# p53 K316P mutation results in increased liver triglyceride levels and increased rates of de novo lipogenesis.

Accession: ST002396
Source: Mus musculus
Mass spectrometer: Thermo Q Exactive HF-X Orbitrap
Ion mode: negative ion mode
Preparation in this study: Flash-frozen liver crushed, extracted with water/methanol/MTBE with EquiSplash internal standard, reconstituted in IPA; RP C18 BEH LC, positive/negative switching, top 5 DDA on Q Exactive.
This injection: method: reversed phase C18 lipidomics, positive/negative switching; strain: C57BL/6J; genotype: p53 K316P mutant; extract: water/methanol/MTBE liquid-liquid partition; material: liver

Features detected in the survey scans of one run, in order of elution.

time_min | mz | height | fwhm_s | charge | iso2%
16.25 | 816.8649 | 1.4e5 | 16 | - | -
16.25 | 683.0422 | 1.4e5 | 8 | - | -
16.25 | 669.4586 | 1.3e5 | 87 | - | -
16.25 | 342.9996 | 1.1e5 | 32 | - | -
16.25 | 296.9970 | 8.9e4 | 13 | - | -
16.27 | 1476.9967 | 1.5e5 | 40 | - | -
16.27 | 829.8778 | 1.5e5 | 34 | - | -
16.27 | 529.3062 | 1.4e5 | 92 | - | -
16.27 | 292.9842 | 1.1e5 | 19 | - | -
16.27 | 957.0231 | 1.0e5 | 11 | - | -
16.27 | 397.0103 | 9.7e4 | 25 | - | -
16.27 | 305.0026 | 9.2e4 | 14 | - | -
16.30 | 731.7663 | 2.9e5 | 71 | - | -
16.30 | 218.7239 | 2.1e5 | 18 | - | -
16.30 | 746.7861 | 1.8e5 | 62 | - | -
16.30 | 694.6368 | 1.1e5 | 23 | - | -
16.30 | 783.5016 | 1.0e5 | 10 | - | -
16.32 | 672.4707 | 1.3e5 | 31 | - | -
16.32 | 537.0171 | 1.2e5 | 20 | - | -
16.35 | 863.6181 | 2.0e5 | 39 | - | -
16.35 | 380.9971 | 1.4e5 | 30 | - | -
16.35 | 862.5631 | 1.3e5 | 12 | - | -
16.37 | 826.5618 | 3.3e5 | 95 | - | -
16.37 | 803.5662 | 2.5e5 | 93 | - | -
16.37 | 1769.1845 | 2.1e5 | 17 | - | -
16.37 | 913.9720 | 1.9e5 | 27 | - | -
16.37 | 871.9250 | 1.2e5 | 18 | - | -
16.37 | 204.9892 | 9.6e4 | 31 | - | -
16.40 | 845.0728 | 2.1e5 | 16 | - | -
16.40 | 1324.1126 | 2.0e5 | 24 | - | -
16.40 | 218.7315 | 1.9e5 | 27 | - | -
16.40 | 964.6372 | 1.6e5 | 14 | - | -
16.40 | 970.0327 | 1.6e5 | 13 | - | -
16.40 | 457.0104 | 1.2e5 | 19 | - | -
16.40 | 408.9920 | 1.2e5 | 50 | - | -
16.42 | 788.8320 | 1.7e5 | 23 | - | -
16.42 | 1202.8407 | 1.5e5 | 16 | - | -
16.42 | 278.9869 | 1.3e5 | 52 | - | -
16.42 | 310.9936 | 1.2e5 | 10 | - | -
16.42 | 248.9606 | 1.1e5 | 16 | - | -
16.42 | 392.9971 | 1.1e5 | 23 | - | -
16.42 | 400.9854 | 1.0e5 | 10 | - | -
16.44 | 862.6216 | 4.3e5 | 34 | - | -
16.44 | 368.9975 | 1.3e5 | 40 | - | -
16.44 | 413.0045 | 1.1e5 | 20 | - | -
16.44 | 323.1899 | 1.1e5 | 9 | - | -
16.44 | 331.0004 | 9.1e4 | 20 | - | -
16.47 | 745.7821 | 2.5e5 | 80 | - | -
16.47 | 1454.0057 | 1.7e5 | 11 | - | -
16.47 | 1185.8361 | 1.4e5 | 46 | - | -
16.47 | 419.0129 | 1.2e5 | 7 | - | -
16.47 | 512.9978 | 1.1e5 | 6 | - | -
16.47 | 290.9871 | 1.1e5 | 9 | - | -
16.49 | 532.2145 | 3.1e5 | 77 | - | -
16.49 | 863.6008 | 2.1e5 | 9 | - | -
16.49 | 336.9910 | 1.4e5 | 48 | - | -
16.49 | 587.0153 | 1.4e5 | 16 | - | -
16.49 | 231.9315 | 1.2e5 | 35 | - | -
16.51 | 309.1745 | 7.5e5 | 170 | - | -
16.51 | 1291.1552 | 4.5e5 | 7 | - | -
16.51 | 286.9929 | 1.5e5 | 23 | - | -
16.51 | 350.9887 | 1.5e5 | 123 | - | -
16.51 | 464.9982 | 1.4e5 | 11 | - | -
16.51 | 387.0259 | 1.3e5 | 14 | - | -
16.51 | 415.0009 | 1.2e5 | 13 | - | -
16.51 | 497.0049 | 9.7e4 | 10 | - | -
16.51 | 499.0206 | 9.0e4 | 10 | - | -
16.54 | 250.9947 | 1.5e5 | 16 | - | -
16.54 | 313.0479 | 1.3e5 | 19 | - | -
16.54 | 857.9093 | 1.1e5 | 11 | - | -
16.56 | 469.0292 | 1.6e5 | 44 | - | -
16.56 | 843.0656 | 1.6e5 | 64 | - | -
16.56 | 454.9949 | 1.2e5 | 24 | - | -
16.56 | 268.9855 | 1.2e5 | 16 | - | -
16.56 | 291.0072 | 1.1e5 | 17 | - | -
16.56 | 295.1752 | 1.1e5 | 11 | - | -
16.59 | 671.4669 | 2.9e5 | 39 | - | -
16.59 | 759.7977 | 2.7e5 | 79 | 1 | -
16.59 | 356.9977 | 1.5e5 | 44 | - | -
16.59 | 1325.1172 | 1.4e5 | 40 | - | -
16.59 | 490.9950 | 1.4e5 | 21 | - | -
16.59 | 340.9839 | 1.3e5 | 38 | - | -
16.59 | 264.9909 | 1.1e5 | 14 | - | -
16.59 | 485.0048 | 9.0e4 | 11 | - | -
16.59 | 296.9969 | 8.8e4 | 11 | - | -
16.59 | 334.9944 | 8.8e4 | 24 | - | -
16.61 | 765.5260 | 1.7e5 | 19 | - | -
16.61 | 999.0694 | 1.3e5 | 17 | - | -
16.61 | 376.9855 | 1.0e5 | 9 | - | -
16.63 | 1799.1095 | 6.8e5 | 10 | 1 | -
16.63 | 397.2269 | 4.1e5 | 166 | - | -
16.63 | 441.2534 | 2.7e5 | 177 | - | -
16.63 | 815.8614 | 2.6e5 | 79 | - | -
16.63 | 1392.1750 | 2.5e5 | 33 | - | -
16.63 | 1824.2424 | 2.2e5 | 54 | - | -
16.63 | 957.0220 | 1.9e5 | 13 | - | -
16.63 | 708.6523 | 1.8e5 | 11 | - | -
16.63 | 318.9998 | 1.5e5 | 10 | - | -
16.63 | 1475.9928 | 1.4e5 | 8 | 1 | -
16.66 | 505.0109 | 1.5e5 | 9 | - | -
16.66 | 249.9781 | 1.4e5 | 24 | - | -
16.66 | 1818.1943 | 1.4e5 | 26 | - | -
16.66 | 851.5655 | 1.3e5 | 14 | - | -
16.66 | 455.0140 | 1.3e5 | 55 | - | -
16.66 | 298.9935 | 1.3e5 | 57 | - | -
16.66 | 802.8484 | 1.2e5 | 11 | - | -
16.66 | 452.9982 | 1.2e5 | 39 | - | -
16.66 | 697.4869 | 1.1e5 | 24 | - | -
16.66 | 382.9954 | 1.0e5 | 14 | - | -
16.66 | 451.0197 | 8.9e4 | 11 | - | -
16.68 | 1851.6525 | 1.3e5 | 10 | - | -
16.68 | 1423.9624 | 1.3e5 | 17 | - | -
16.68 | 297.2437 | 1.2e5 | 14 | - | -
16.68 | 354.2039 | 1.1e5 | 31 | - | -
16.68 | 496.0999 | 9.8e4 | 16 | - | -
16.70 | 970.0333 | 1.8e5 | 27 | - | -
16.70 | 1075.0739 | 1.6e5 | 76 | - | -
16.70 | 305.0026 | 1.1e5 | 15 | - | -
16.70 | 425.0040 | 1.1e5 | 23 | - | -
16.70 | 498.0991 | 9.1e4 | 10 | - | -
16.70 | 236.9957 | 9.0e4 | 11 | - | -
16.73 | 1798.2200 | 5.5e5 | 108 | - | -
16.73 | 218.7281 | 2.9e5 | 38 | - | -
16.73 | 738.5089 | 2.0e5 | 138 | - | -
16.73 | 487.0203 | 1.3e5 | 23 | - | -
16.73 | 439.0014 | 1.3e5 | 20 | - | -
16.73 | 783.5018 | 1.2e5 | 7 | - | -
16.73 | 372.9907 | 1.1e5 | 34 | - | -
16.73 | 1666.9599 | 1.1e5 | 14 | - | -
16.73 | 844.8961 | 1.1e5 | 8 | - | -
16.73 | 378.9818 | 9.3e4 | 21 | - | -
16.75 | 787.8295 | 2.6e5 | 97 | - | -
16.75 | 829.8772 | 2.0e5 | 59 | - | -
16.75 | 1454.0051 | 1.4e5 | 14 | - | -
16.78 | 1393.1794 | 2.7e5 | 68 | - | -
16.78 | 864.5444 | 1.3e5 | 16 | - | -
16.78 | 768.5505 | 1.3e5 | 24 | - | -
16.78 | 449.0042 | 9.7e4 | 16 | - | -
16.78 | 430.9954 | 9.4e4 | 7 | - | -
16.80 | 423.0076 | 1.5e5 | 19 | - | -
16.80 | 498.0422 | 1.2e5 | 8 | - | -
16.80 | 257.0042 | 1.1e5 | 8 | - | -
16.80 | 343.0005 | 1.1e5 | 16 | - | -
16.82 | 340.2036 | 2.3e5 | 106 | - | -
16.82 | 956.0187 | 1.9e5 | 48 | - | -
16.82 | 862.5299 | 1.4e5 | 21 | - | -
16.82 | 1012.0812 | 1.3e5 | 18 | - | -
16.82 | 346.9943 | 9.5e4 | 18 | - | -
16.82 | 406.9950 | 9.1e4 | 11 | - | -
16.85 | 1799.2325 | 2.0e5 | 31 | - | -
16.85 | 1818.1923 | 1.7e5 | 37 | - | -
16.85 | 417.0168 | 1.0e5 | 19 | - | -
16.85 | 674.4851 | 8.6e4 | 14 | - | -
16.87 | 297.1533 | 3.7e5 | 170 | - | -
16.87 | 312.9191 | 2.0e5 | 48 | - | -
16.87 | 831.6611 | 1.7e5 | 36 | - | -
16.87 | 475.0012 | 1.2e5 | 11 | - | -
16.87 | 367.0195 | 9.8e4 | 11 | - | -
16.89 | 773.8138 | 3.0e5 | 65 | 1 | -
16.89 | 977.1454 | 2.0e5 | 43 | - | -
16.89 | 909.0368 | 2.0e5 | 24 | - | -
16.89 | 324.9907 | 8.9e4 | 13 | - | -
16.92 | 871.9246 | 1.5e5 | 44 | - | -
16.92 | 264.9905 | 1.2e5 | 13 | - | -
16.92 | 511.0200 | 1.1e5 | 10 | - | -
16.92 | 323.0131 | 9.9e4 | 13 | - | -
16.92 | 432.9923 | 9.8e4 | 14 | - | -
16.92 | 361.0099 | 8.5e4 | 16 | - | -
16.94 | 312.1724 | 2.7e5 | 58 | - | -
16.94 | 801.8449 | 2.4e5 | 95 | - | -
16.94 | 298.0722 | 1.5e5 | 24 | - | -
16.94 | 648.0471 | 1.4e5 | 13 | - | -
16.94 | 322.9934 | 1.3e5 | 27 | - | -
16.94 | 708.6522 | 1.2e5 | 35 | - | -
16.94 | 413.0035 | 1.1e5 | 33 | - | -
16.97 | 1799.1116 | 8.5e5 | 11 | - | -
16.97 | 1787.6169 | 3.8e5 | 53 | 1 | -
16.97 | 401.0041 | 1.7e5 | 44 | - | -
16.97 | 377.0864 | 1.2e5 | 14 | - | -
16.99 | 1358.2159 | 5.1e5 | 7 | 1 | 81
16.99 | 454.0366 | 1.3e5 | 13 | - | -
16.99 | 411.0072 | 1.2e5 | 16 | - | -
16.99 | 420.9915 | 1.1e5 | 13 | - | -
16.99 | 308.9979 | 1.1e5 | 18 | - | -
16.99 | 292.9837 | 9.6e4 | 19 | - | -
16.99 | 360.9904 | 9.6e4 | 14 | - | -
17.01 | 381.2323 | 2.6e5 | 146 | - | -
17.01 | 863.6087 | 1.6e5 | 6 | - | -
17.01 | 496.1000 | 1.5e5 | 11 | - | -
17.01 | 523.0016 | 1.2e5 | 16 | - | -
17.01 | 1394.1819 | 1.2e5 | 18 | - | -
17.01 | 683.0443 | 1.1e5 | 11 | - | -
17.04 | 788.8322 | 2.1e5 | 40 | - | -
17.04 | 1789.6244 | 1.6e5 | 20 | - | -
17.04 | 248.9958 | 1.3e5 | 27 | - | -
17.04 | 985.0539 | 1.3e5 | 10 | - | -
17.04 | 465.3048 | 1.1e5 | 21 | - | -
17.06 | 791.5443 | 1.5e5 | 31 | - | -
17.06 | 286.9931 | 1.5e5 | 39 | - | -
17.06 | 492.9921 | 1.1e5 | 11 | - | -
17.06 | 302.9873 | 1.1e5 | 23 | - | -
17.08 | 864.5250 | 1.9e5 | 20 | - | -
17.08 | 391.0010 | 1.8e5 | 89 | - | -
17.08 | 452.9982 | 1.4e5 | 15 | - | -
17.08 | 248.9606 | 1.1e5 | 14 | - | -
17.08 | 242.9864 | 1.0e5 | 8 | - | -
17.08 | 545.0044 | 9.7e4 | 11 | - | -
17.08 | 418.9947 | 9.6e4 | 18 | - | -
17.08 | 259.0173 | 7.6e4 | 8 | - | -
17.11 | 505.0116 | 1.4e5 | 42 | - | -
17.11 | 1475.9918 | 1.2e5 | 11 | - | -
17.11 | 428.9976 | 1.2e5 | 15 | - | -
17.11 | 328.9841 | 1.1e5 | 21 | - | -
17.11 | 412.9857 | 1.1e5 | 11 | - | -
17.11 | 249.9782 | 1.0e5 | 17 | - | -
17.11 | 336.9907 | 9.8e4 | 15 | - | -
17.11 | 268.9854 | 9.5e4 | 28 | - | -
17.13 | 763.5128 | 1.8e5 | 35 | - | -
17.13 | 451.0012 | 1.4e5 | 45 | - | -
17.13 | 324.9911 | 1.2e5 | 10 | - | -
17.13 | 213.0142 | 8.0e4 | 20 | - | -
17.13 | 398.9879 | 7.9e4 | 8 | - | -
17.15 | 898.1063 | 4.5e5 | 119 | - | -
17.15 | 1852.6609 | 3.2e5 | 36 | 1 | -
17.15 | 1824.2429 | 2.2e5 | 26 | 1 | -
17.15 | 844.8970 | 1.8e5 | 14 | - | -
17.15 | 812.5403 | 1.1e5 | 14 | - | -
17.15 | 282.9816 | 1.1e5 | 17 | - | -
17.15 | 501.0161 | 1.0e5 | 12 | - | -
17.17 | 339.2002 | 9.3e5 | 170 | - | -
17.17 | 515.0335 | 2.2e5 | 78 | - | -
17.17 | 387.1210 | 1.9e5 | 35 | - | -
17.17 | 1855.6723 | 1.8e5 | 24 | - | -
17.17 | 254.9864 | 1.7e5 | 91 | - | -
17.17 | 332.9979 | 1.5e5 | 92 | - | -
17.17 | 1811.1954 | 1.4e5 | 10 | - | -
17.17 | 862.5257 | 1.4e5 | 17 | - | -
17.17 | 1217.8344 | 1.4e5 | 27 | - | -
17.17 | 218.7350 | 1.3e5 | 24 | - | -
17.17 | 373.0104 | 1.3e5 | 40 | - | -
17.17 | 415.0015 | 1.2e5 | 24 | - | -
17.17 | 451.0197 | 1.2e5 | 23 | - | -
17.20 | 816.8655 | 1.6e5 | 54 | - | -
17.20 | 858.9116 | 1.4e5 | 17 | - | -
17.20 | 445.0106 | 1.2e5 | 31 | - | -
17.20 | 316.9843 | 1.2e5 | 45 | - | -
17.22 | 1796.2134 | 9.5e5 | 104 | - | -
17.22 | 862.5885 | 4.4e5 | 18 | 1 | -
17.22 | 1789.6305 | 1.7e5 | 20 | - | -
17.22 | 855.5979 | 1.6e5 | 24 | - | -
17.22 | 465.3046 | 1.3e5 | 18 | - | -
17.22 | 694.6369 | 1.2e5 | 14 | - | -
17.22 | 279.1636 | 1.1e5 | 13 | - | -
17.22 | 292.9840 | 9.5e4 | 6 | - | -
17.25 | 963.6342 | 4.8e5 | 32 | - | -
17.25 | 862.6323 | 3.1e5 | 10 | - | -
17.25 | 1012.0828 | 1.9e5 | 20 | - | -
17.25 | 680.6213 | 1.3e5 | 17 | - | -
17.25 | 300.9914 | 1.3e5 | 24 | - | -
17.25 | 680.9859 | 9.9e4 | 14 | - | -
17.25 | 376.9859 | 9.3e4 | 18 | - | -
17.27 | 898.6071 | 3.4e5 | 26 | - | -
17.27 | 843.8928 | 2.5e5 | 61 | - | -
17.27 | 893.0419 | 2.3e5 | 79 | - | -
17.27 | 886.5539 | 1.7e5 | 33 | - | -
17.27 | 1461.2422 | 1.6e5 | 15 | - | -
17.27 | 669.4593 | 1.6e5 | 28 | - | -
17.27 | 830.8804 | 1.6e5 | 18 | - | -
17.27 | 469.0290 | 1.5e5 | 7 | - | -
17.27 | 327.0063 | 1.2e5 | 17 | - | -
17.27 | 774.8163 | 1.2e5 | 9 | - | -
17.27 | 329.0040 | 1.1e5 | 15 | - | -
17.27 | 509.0238 | 9.4e4 | 9 | - | -
17.29 | 1797.2167 | 9.1e5 | 112 | - | -
17.29 | 1854.6689 | 3.0e5 | 35 | - | -
17.29 | 802.8483 | 1.8e5 | 26 | - | -
17.29 | 1799.2295 | 1.7e5 | 18 | - | -
17.29 | 1228.8303 | 1.6e5 | 22 | - | -
17.29 | 394.9947 | 1.4e5 | 10 | - | -
17.29 | 242.9864 | 1.3e5 | 21 | - | -
17.29 | 675.4983 | 1.2e5 | 7 | - | -
17.29 | 555.0074 | 1.2e5 | 13 | - | -
17.29 | 475.0008 | 1.2e5 | 10 | - | -
17.32 | 1819.1971 | 1.7e5 | 63 | - | -
17.32 | 909.0379 | 1.5e5 | 11 | - | -
17.32 | 298.9938 | 1.3e5 | 14 | - | -
17.32 | 405.0169 | 1.2e5 | 7 | - | -
17.32 | 899.9566 | 1.2e5 | 17 | - | -
17.32 | 495.0073 | 9.3e4 | 14 | - | -
17.32 | 278.9864 | 9.1e4 | 8 | - | -
17.34 | 1395.2558 | 3.4e5 | 5 | - | -
17.34 | 333.1357 | 1.7e5 | 8 | - | -
17.34 | 356.9977 | 1.3e5 | 21 | - | -
17.34 | 346.9938 | 1.2e5 | 10 | - | -
17.34 | 330.9999 | 8.6e4 | 13 | - | -
17.36 | 302.2073 | 2.6e5 | 17 | - | -
17.36 | 1778.2018 | 2.0e5 | 11 | - | -
17.36 | 845.0732 | 1.8e5 | 75 | - | -
17.36 | 1769.1814 | 1.5e5 | 18 | - | -
17.36 | 437.0226 | 1.4e5 | 24 | - | -
17.36 | 464.9981 | 1.3e5 | 17 | - | -
17.39 | 897.6042 | 4.6e5 | 108 | - | -
17.39 | 956.0197 | 1.1e5 | 17 | - | -
17.41 | 496.0997 | 1.2e5 | 12 | - | -
17.41 | 397.0104 | 1.0e5 | 10 | - | -
17.43 | 835.5342 | 1.8e5 | 35 | - | -
17.43 | 320.9972 | 1.2e5 | 27 | - | -
17.43 | 264.9907 | 1.1e5 | 25 | - | -
17.43 | 492.9914 | 9.6e4 | 11 | - | -
17.43 | 324.9906 | 8.9e4 | 10 | - | -
17.43 | 306.9995 | 8.4e4 | 14 | - | -
17.46 | 964.6373 | 1.3e5 | 19 | - | -
17.48 | 354.2040 | 1.5e5 | 20 | - | -
17.48 | 844.8959 | 1.2e5 | 12 | - | -
17.48 | 342.9998 | 1.1e5 | 8 | - | -
17.48 | 458.9887 | 1.0e5 | 8 | - | -
17.48 | 710.4273 | 8.6e4 | 7 | - | -
17.50 | 523.0020 | 1.1e5 | 10 | - | -
17.50 | 231.9315 | 9.7e4 | 12 | - | -
17.50 | 507.0071 | 8.5e4 | 10 | - | -
17.52 | 379.0006 | 1.2e5 | 85 | - | -
17.52 | 374.9877 | 8.5e4 | 11 | - | -
17.52 | 228.9453 | 8.0e4 | 11 | - | -
17.55 | 1185.8342 | 1.5e5 | 16 | - | -
17.55 | 1202.8404 | 1.5e5 | 65 | - | -
17.55 | 405.0165 | 1.1e5 | 10 | - | -
17.55 | 459.0264 | 7.3e4 | 11 | - | -
17.57 | 977.6497 | 1.8e5 | 18 | - | -
17.60 | 863.5571 | 2.2e5 | 21 | - | -
17.60 | 384.9358 | 1.7e5 | 21 | - | -
17.60 | 302.2216 | 1.6e5 | 18 | - | -
17.60 | 510.8819 | 9.8e4 | 11 | - | -
17.62 | 963.1331 | 4.5e5 | 43 | 1 | -
17.62 | 862.5804 | 2.8e5 | 16 | - | -
17.62 | 588.8988 | 2.3e5 | 18 | - | -
17.62 | 1765.9481 | 2.3e5 | 96 | - | -
17.62 | 452.9231 | 2.0e5 | 19 | - | -
17.62 | 656.8858 | 1.8e5 | 12 | - | -
17.62 | 714.8443 | 1.4e5 | 11 | - | -
17.62 | 314.9877 | 1.1e5 | 21 | - | -
17.62 | 792.8629 | 9.4e4 | 12 | - | -
17.64 | 863.5956 | 1.8e5 | 12 | - | -
17.64 | 977.1461 | 1.4e5 | 15 | - | -
17.64 | 316.9480 | 1.4e5 | 23 | - | -
17.69 | 520.9107 | 2.0e5 | 26 | - | -
17.69 | 1217.8333 | 1.8e5 | 23 | - | -
17.69 | 411.0058 | 1.1e5 | 22 | - | -
17.71 | 863.5305 | 5.0e5 | 15 | - | -
17.71 | 1024.6382 | 1.5e5 | 14 | - | -
17.73 | 356.9979 | 1.0e5 | 16 | - | -
17.75 | 1075.0743 | 1.6e5 | 132 | - | -
17.75 | 218.9883 | 8.6e4 | 12 | - | -
17.75 | 481.0109 | 7.8e4 | 10 | - | -
17.75 | 268.9855 | 6.4e4 | 22 | - | -
17.78 | 802.5624 | 6.5e5 | 8 | - | -
17.78 | 1198.8181 | 1.4e5 | 63 | - | -
17.78 | 523.0010 | 7.9e4 | 8 | - | -
17.80 | 235.9260 | 2.0e5 | 34 | - | -
17.80 | 249.9783 | 1.7e5 | 46 | - | -
17.80 | 318.9822 | 1.1e5 | 22 | - | -
17.80 | 418.9937 | 8.2e4 | 10 | - | -
17.82 | 336.9912 | 1.1e5 | 14 | - | -
17.82 | 250.9358 | 8.7e4 | 14 | - | -
17.82 | 218.7235 | 7.2e4 | 11 | - | -
17.82 | 232.9843 | 6.9e4 | 9 | - | -
17.85 | 286.9930 | 1.4e5 | 27 | - | -
17.85 | 204.9889 | 1.0e5 | 11 | - | -
17.87 | 863.5479 | 3.9e5 | 24 | - | -
17.87 | 862.6258 | 3.6e5 | 16 | - | -
17.87 | 392.9979 | 7.9e4 | 16 | - | -
17.89 | 500.0420 | 1.0e5 | 15 | - | -
17.91 | 257.0040 | 1.0e5 | 9 | - | -
17.92 | 218.7309 | 2.7e5 | 54 | - | -
17.92 | 350.9887 | 1.4e5 | 77 | - | -
17.92 | 432.9923 | 1.0e5 | 15 | - | -
17.94 | 347.0123 | 1.1e5 | 17 | - | -
17.94 | 461.0039 | 1.0e5 | 26 | - | -
17.94 | 680.0372 | 9.8e4 | 15 | - | -
17.94 | 569.0233 | 9.5e4 | 7 | - | -
17.96 | 242.9862 | 1.1e5 | 41 | - | -
17.96 | 305.0224 | 9.6e4 | 19 | - | -
17.96 | 300.9913 | 8.9e4 | 18 | - | -
17.96 | 374.9891 | 8.2e4 | 11 | - | -
18.01 | 327.0059 | 8.9e4 | 18 | - | -
18.01 | 405.0162 | 7.3e4 | 16 | - | -
18.05 | 306.9995 | 1.0e5 | 22 | - | -
18.05 | 430.9946 | 9.9e4 | 8 | - | -
18.09 | 331.0217 | 1.3e5 | 41 | - | -
18.10 | 862.6277 | 3.7e5 | 8 | 1 | -
18.10 | 231.9316 | 1.0e5 | 8 | - | -
18.12 | 864.5373 | 1.8e5 | 8 | - | -
18.12 | 305.0227 | 1.1e5 | 18 | - | -
18.12 | 442.0194 | 1.0e5 | 23 | - | -
18.14 | 229.0734 | 7.0e4 | 7 | - | -
18.16 | 1185.8354 | 1.2e5 | 15 | - | -
18.16 | 861.6173 | 1.2e5 | 48 | - | -
18.16 | 843.0643 | 1.0e5 | 5 | - | -
18.18 | 392.9970 | 6.7e4 | 13 | - | -
18.20 | 1217.8330 | 1.6e5 | 24 | - | -
18.22 | 862.6074 | 4.9e5 | 19 | - | -
